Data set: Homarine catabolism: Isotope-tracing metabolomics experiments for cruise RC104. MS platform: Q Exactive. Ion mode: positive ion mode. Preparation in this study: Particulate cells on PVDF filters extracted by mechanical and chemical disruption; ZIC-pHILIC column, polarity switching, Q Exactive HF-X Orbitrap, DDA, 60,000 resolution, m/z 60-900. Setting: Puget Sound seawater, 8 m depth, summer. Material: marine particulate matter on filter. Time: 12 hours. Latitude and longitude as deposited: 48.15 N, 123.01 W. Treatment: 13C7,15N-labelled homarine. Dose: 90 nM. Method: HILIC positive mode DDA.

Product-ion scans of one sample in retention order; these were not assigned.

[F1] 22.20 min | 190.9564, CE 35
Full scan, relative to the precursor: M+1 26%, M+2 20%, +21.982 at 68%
59.0736 3
116.8980 4
117.0740 6
190.9563 100

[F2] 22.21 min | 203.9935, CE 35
50.9649 3
55.9300 4
58.9779 3
67.0306 3
86.9335 4
95.0135 3
113.0936 4
136.9878 8
154.9981 100
162.9290 7
173.0086 29
178.0140 68
180.9088 11
198.9198 6
198.9876 6

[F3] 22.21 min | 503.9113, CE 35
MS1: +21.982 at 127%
114.9639 19
174.7854 22
215.9947 100
216.0079 88
252.9780 34
344.4189 24

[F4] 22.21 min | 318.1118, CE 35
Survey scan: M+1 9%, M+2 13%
128.0556 3
201.0067 6
219.0173 6
230.0331 10
248.0437 38
254.0335 22
268.0489 8
268.9458 4
270.0643 19
272.0441 12
272.0802 18
283.9359 3
286.0590 8
288.0742 15
290.0905 72
292.9235 2
294.9368 3
295.0658 3
295.0959 66
312.8138 2
313.1064 100
318.1127 10

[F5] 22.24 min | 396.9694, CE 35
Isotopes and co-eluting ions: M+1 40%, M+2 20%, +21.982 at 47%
72.0867 11
81.9320 10
96.1349 11
176.0238 10
192.9899 16
210.9993 17
215.7696 100
216.0057 20
234.0160 20
249.9675 12
275.7519 10
301.9764 21
304.9037 13
326.8876 15
370.8748 14
370.8994 21

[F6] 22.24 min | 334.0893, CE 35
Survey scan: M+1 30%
161.8883 5
218.7873 18
218.8004 12
232.9668 6
286.0417 11
288.0572 100
294.0846 7
304.0509 6
306.0679 94
307.6838 6
310.9164 6
311.0722 10
317.8406 6
319.3065 5
329.0855 11

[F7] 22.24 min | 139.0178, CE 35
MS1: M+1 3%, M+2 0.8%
56.9317 7
56.9655 100
78.8860 8
84.9378 9
88.9433 9
97.9919 25
98.0973 8
116.0023 30
134.0132 19

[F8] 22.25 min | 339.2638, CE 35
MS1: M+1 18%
57.0707 10
75.8837 7
83.0861 8
85.9945 8
108.8498 7
110.9064 8
161.0965 37
189.1649 7
196.9383 7
203.1066 15
215.1822 73
217.1590 9
220.1334 22
234.1852 42
248.9467 9
266.9579 33
267.9589 9
275.8105 8
276.1956 100
282.9342 11
286.9062 14
289.9399 17
304.9170 19
312.8861 10
312.9074 28
312.9409 12

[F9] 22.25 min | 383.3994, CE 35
68.9292 34
68.9566 32
71.9544 40
86.1165 32
95.0230 34
113.0613 39
122.0724 35
248.9469 43
266.9579 100
289.9419 36
290.9250 65
308.9366 51
357.9157 41

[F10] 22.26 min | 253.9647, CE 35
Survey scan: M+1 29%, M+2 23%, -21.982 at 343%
76.9048 3
128.9536 4
131.9324 3
185.0984 3
197.1286 3
212.9383 91
230.9488 100
248.9470 34
253.9649 16

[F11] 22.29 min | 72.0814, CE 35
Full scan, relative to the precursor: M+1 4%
55.0550 16
57.0581 6
72.0815 100

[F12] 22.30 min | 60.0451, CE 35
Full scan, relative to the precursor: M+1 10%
60.0451 100
60.0815 1
